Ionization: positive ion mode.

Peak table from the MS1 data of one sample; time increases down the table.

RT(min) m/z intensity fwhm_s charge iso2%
17.36 703.552 1.2e2 18 1 -
17.36 611.505 1.1e2 5 - -
17.36 542.574 9.3e1 8 - -
17.36 732.721 7.5e1 3 - -
17.36 716.565 7.4e1 4 - -
17.36 377.307 7.3e1 8 - -
17.36 948.727 6.5e1 6 - -
17.36 612.174 6.2e1 3 - -
17.37 540.444 1.3e2 17 - -
17.37 683.594 1.1e2 7 - -
17.37 382.344 9.2e1 5 - -
17.37 413.391 7.0e1 16 - -
17.38 597.511 1.5e2 6 - -
17.38 699.616 1.3e2 4 - -
17.38 723.627 9.9e1 3 - -
17.38 744.585 9.2e1 10 - -
17.38 217.111 6.4e1 19 - -
17.39 497.487 1.8e2 10 - -
17.39 515.432 1.8e2 12 - -
17.39 447.377 1.8e2 11 - -
17.39 666.685 1.5e2 5 - -
17.39 860.674 1.5e2 4 1 -
17.39 685.606 1.5e2 5 - -
17.39 485.500 8.8e1 3 - -
17.39 403.304 8.3e1 4 - -
17.39 385.356 7.1e1 5 - -
17.39 917.683 7.0e1 5 - -
17.39 744.731 5.8e1 6 - -
17.39 599.521 1.7e2 13 - -
17.39 471.378 1.2e2 6 - -
17.39 821.602 1.1e2 5 - -
17.39 706.711 1.0e2 6 - -
17.39 861.663 9.5e1 8 - -
17.39 428.421 9.0e1 5 - -
17.39 727.631 8.7e1 5 - -
17.39 703.699 6.9e1 4 - -
17.39 470.375 6.8e1 4 - -
17.40 663.662 1.8e2 8 - -
17.40 787.467 1.8e2 4 - -
17.40 569.472 1.5e2 6 - -
17.40 836.596 1.2e2 3 - -
17.40 698.445 1.2e2 3 - -
17.40 368.328 6.2e1 5 - -
17.41 671.596 1.6e2 4 - -
17.41 417.327 1.4e2 6 - -
17.41 689.671 1.0e2 9 - -
17.41 713.649 8.9e1 4 - -
17.41 354.299 8.2e1 14 - -
17.42 501.416 1.6e2 18 - -
17.42 411.371 1.2e2 4 - -
17.42 680.701 1.1e2 13 - -
17.42 653.543 9.6e1 10 - -
17.42 525.417 7.1e1 3 - -
17.43 698.634 1.8e2 4 - -
17.43 420.350 1.4e2 8 - -
17.43 681.580 1.0e2 5 - -
17.43 1010.882 5.5e1 6 - -
17.44 686.644 2.0e2 10 - -
17.44 645.612 1.7e2 18 - -
17.44 440.424 1.6e2 6 - -
17.44 702.529 1.5e2 7 - -
17.44 673.636 1.4e2 9 - -
17.44 596.500 1.2e2 4 - -
17.44 442.439 1.1e2 30 - -
17.44 730.575 8.5e1 9 - -
17.44 418.337 8.1e1 10 - -
17.44 774.630 8.0e1 3 - -
17.44 730.723 7.9e1 6 - -
17.45 733.539 1.1e2 4 - -
17.45 691.684 1.0e2 5 - -
17.45 714.686 9.8e1 7 - -
17.45 693.701 7.4e1 19 - -
17.45 631.583 2.0e2 4 - -
17.45 688.670 1.8e2 9 - -
17.45 772.479 1.8e2 4 - -
17.45 820.592 1.7e2 4 - -
17.45 845.585 1.6e2 3 1 -
17.45 657.593 1.6e2 4 - -
17.45 876.623 1.5e2 4 - -
17.45 595.479 1.1e2 7 - -
17.45 776.537 1.1e2 5 - -
17.45 379.308 1.1e2 3 - -
17.45 750.488 1.1e2 3 - -
17.45 694.712 8.0e1 8 - -
17.45 667.699 7.4e1 6 - -
17.45 708.717 7.3e1 3 - -
17.46 731.440 2.1e2 4 1 -
17.46 818.572 2.0e2 4 1 -
17.46 749.469 1.8e2 3 - -
17.46 859.608 1.7e2 4 - -
17.46 753.409 1.7e2 3 - -
17.46 702.679 1.5e2 4 - -
17.46 655.579 1.4e2 7 - -
17.46 829.513 1.2e2 3 - -
17.46 554.460 1.1e2 8 - -
17.46 705.690 6.9e1 4 - -
17.47 649.633 2.0e2 4 - -
17.47 335.281 1.6e2 18 - -
17.47 691.416 1.6e2 3 - -
17.47 499.401 1.4e2 6 - -
